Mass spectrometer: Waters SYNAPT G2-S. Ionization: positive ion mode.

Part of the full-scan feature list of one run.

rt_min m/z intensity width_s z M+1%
11.60 180.121 2.1e2 12 - -
11.60 192.143 1.9e2 9 - -
11.60 175.095 1.9e2 12 - -
11.60 83.079 1.7e2 14 - -
11.60 98.064 1.7e2 7 - -
11.60 429.306 1.7e2 11 - -
11.60 285.186 1.5e2 13 - -
11.60 77.032 1.4e2 9 - -
11.62 421.349 4.4e2 5 1 37
11.62 783.361 4.0e2 16 - -
11.62 181.118 3.6e2 5 - -
11.62 646.323 3.1e2 7 - -
11.62 662.298 2.8e2 11 - -
11.62 305.211 1.3e2 18 - -
11.63 139.106 3.3e2 13 - -
11.63 663.302 2.1e2 12 - -
11.63 244.883 1.8e2 14 - -
11.63 199.145 1.8e2 52 - -
11.65 449.272 3.9e2 8 - -
11.65 293.155 2.6e2 15 - -
11.65 219.133 2.6e2 10 - -
11.65 261.130 1.6e2 14 - -
11.68 338.346 3.6e2 86 - -
11.68 237.075 2.6e2 13 - -
11.68 230.247 1.2e2 10 - -
11.71 133.095 4.0e2 42 - -
11.71 229.193 3.4e2 7 - -
11.71 372.194 3.3e2 40 - -
11.71 207.172 3.1e2 10 - -
11.71 373.200 2.4e2 16 - -
11.71 233.152 1.5e2 25 - -
11.71 245.879 1.3e2 8 - -
11.74 823.363 3.9e2 16 - -
11.74 143.954 3.7e2 44 - -
11.74 265.181 3.6e2 9 - -
11.74 145.096 3.4e2 9 - -
11.74 609.407 2.8e2 8 2 109
11.74 97.095 2.1e2 29 - -
11.74 151.019 1.8e2 14 - -
11.77 135.075 2.8e2 14 - -
11.77 556.476 2.5e2 16 - -
11.79 451.289 4.4e2 10 - -
11.79 512.830 4.0e2 7 - -
11.79 521.840 3.9e2 7 - -
11.79 267.156 3.4e2 10 - -
11.79 605.372 3.3e2 16 - -
11.79 312.330 3.2e2 10 - -
11.79 174.144 3.0e2 19 - -
11.79 365.210 2.9e2 32 - -
11.79 295.203 2.8e2 7 - -
11.79 163.143 2.4e2 21 - -
11.79 425.274 2.4e2 7 - -
11.79 166.094 2.4e2 18 - -
11.79 165.073 2.1e2 15 - -
11.79 143.977 1.7e2 16 - -
11.79 275.201 1.3e2 24 - -
11.83 428.382 4.3e2 16 - -
11.83 876.571 3.7e2 10 - -
11.83 357.241 3.4e2 21 - -
11.83 937.611 3.4e2 8 - -
11.83 335.223 2.5e2 21 - -
11.83 479.791 2.3e2 11 - -
11.83 138.966 1.8e2 29 - -
11.85 339.164 4.5e2 46 - -
11.85 468.800 4.3e2 12 - -
11.85 341.199 3.0e2 35 - -
11.85 311.202 3.0e2 22 - -
11.85 167.015 2.7e2 56 - -
11.85 255.087 1.7e2 12 - -
11.88 192.145 2.6e2 18 - -
11.88 350.259 2.2e2 35 - -
11.88 250.176 1.8e2 33 - -
11.92 449.275 2.2e2 26 - -
11.95 277.181 4.2e2 11 - -
11.95 109.095 3.5e2 25 - -
11.95 168.108 1.8e2 14 - -
11.98 81.063 2.4e2 25 - -
11.98 263.237 2.4e2 25 - -
11.98 223.166 2.1e2 18 - -
11.98 186.182 1.9e2 26 - -
11.98 175.144 1.5e2 12 - -
12.04 427.314 4.1e2 8 - -
12.04 223.203 2.7e2 11 - -
12.04 119.079 2.6e2 38 - -
12.04 162.096 2.4e2 19 - -
12.04 251.200 2.3e2 34 - -
12.04 315.183 1.5e2 15 - -
12.07 179.088 2.7e2 21 - -
12.07 195.120 1.9e2 30 - -
12.09 188.090 2.6e2 25 - -
12.09 78.992 1.8e2 13 - -
12.11 595.308 3.1e2 5 - -
12.11 551.518 1.7e2 7 - -
12.13 171.145 4.1e2 22 - -
12.13 284.239 3.5e2 36 - -
12.13 135.075 2.9e2 18 - -
12.13 354.291 2.6e2 27 - -
12.13 196.152 2.1e2 10 - -
12.15 135.111 3.8e2 39 - -
12.15 235.204 3.6e2 14 - -
12.15 279.231 3.1e2 14 - -
12.15 584.505 2.9e2 7 - -
12.15 154.129 2.2e2 26 - -
12.15 289.217 1.9e2 21 - -
12.15 326.379 1.7e2 11 - -
12.15 570.492 1.6e2 18 - -
12.18 590.291 4.2e2 8 - -
12.18 123.086 3.6e2 11 - -
12.18 199.177 2.6e2 19 - -
12.18 183.109 2.2e2 14 - -
12.18 128.076 1.8e2 24 - -
12.20 365.215 2.3e2 10 - -
12.20 239.089 2.2e2 10 - -
12.20 113.065 2.0e2 13 - -
12.20 173.074 1.9e2 16 - -
12.20 135.086 1.6e2 8 - -
12.20 173.128 1.5e2 13 - -
12.25 191.177 2.6e2 19 - -
12.25 357.246 2.2e2 9 - -
12.25 593.362 2.0e2 8 - -
12.25 705.539 1.8e2 12 - -
12.25 101.958 1.6e2 13 - -
12.27 834.621 3.8e2 4 - -
12.27 192.145 3.4e2 7 - -
12.27 508.399 2.9e2 12 - -
12.27 137.127 2.5e2 14 - -
12.27 523.488 2.5e2 15 - -
12.27 113.054 2.3e2 16 - -
12.27 218.137 2.2e2 16 - -
12.27 752.625 2.2e2 29 - -
12.28 435.210 2.7e2 12 - -
12.28 112.089 2.6e2 13 - -
12.28 451.183 2.6e2 10 - -
12.28 100.503 2.4e2 18 - -
12.28 158.092 2.1e2 16 - -
12.28 143.976 1.9e2 14 - -
12.28 627.240 1.5e2 6 - -
12.28 229.158 1.5e2 15 - -
12.29 228.229 4.0e2 11 - -
12.29 125.077 3.1e2 14 - -
12.29 219.134 2.7e2 9 - -
12.29 193.142 2.7e2 5 - -
12.29 108.049 2.1e2 9 - -
12.29 206.137 2.1e2 8 - -
12.29 153.123 2.0e2 11 - -
12.30 189.109 3.6e2 3 - -
12.30 312.328 3.5e2 33 - -
12.30 98.065 3.4e2 14 - -
12.30 386.409 2.2e2 3 - -
12.30 605.371 2.2e2 9 - -
12.30 142.092 1.9e2 13 - -
12.30 85.095 1.6e2 10 - -
12.31 402.367 2.9e2 15 - -
12.31 378.267 2.9e2 16 - -
12.31 751.514 2.5e2 7 - -
12.31 691.515 2.4e2 12 - -
12.31 220.154 2.3e2 25 - -
12.31 623.475 2.2e2 8 - -
12.31 381.119 2.1e2 11 - -
12.31 138.061 1.6e2 16 - -
12.32 484.271 4.5e2 11 - -
12.32 707.482 4.5e2 4 - -
12.32 249.183 4.0e2 39 - -
12.32 123.111 2.9e2 24 - -
12.32 191.175 2.4e2 27 - -
12.32 523.211 1.8e2 13 - -
12.34 748.571 2.9e2 5 - -
12.34 579.346 2.7e2 12 - -
12.34 261.111 1.4e2 12 - -
12.36 620.188 4.1e2 8 - -
12.36 313.162 3.8e2 12 - -
12.36 663.455 3.1e2 14 - -
12.36 394.242 2.9e2 14 - -
12.36 356.303 2.5e2 25 - -
12.36 179.103 2.3e2 6 - -
12.36 556.458 2.2e2 7 - -
12.36 609.322 2.1e2 11 - -
12.36 411.150 2.1e2 9 - -
12.36 327.176 1.4e2 11 - -
12.39 823.351 4.1e2 18 - -
12.39 854.618 3.7e2 9 - -
12.39 237.182 2.6e2 17 - -
12.39 250.177 2.6e2 19 - -
12.39 437.215 2.5e2 17 - -
12.39 413.275 2.4e2 19 - -
12.42 301.075 3.4e2 11 - -
12.42 548.345 3.2e2 7 - -
12.42 85.069 2.9e2 12 - -
12.42 457.285 2.9e2 19 - -
12.42 166.129 2.8e2 23 - -
12.42 663.475 2.3e2 8 - -
12.42 208.153 2.3e2 14 - -
12.42 947.780 2.0e2 9 - -
12.42 241.068 1.8e2 11 - -
12.42 381.187 1.3e2 11 - -
12.47 427.316 3.1e2 14 - -
12.49 164.113 3.7e2 35 - -
12.49 132.050 2.8e2 21 - -
12.49 449.271 2.7e2 9 - -
12.49 397.278 2.2e2 14 - -
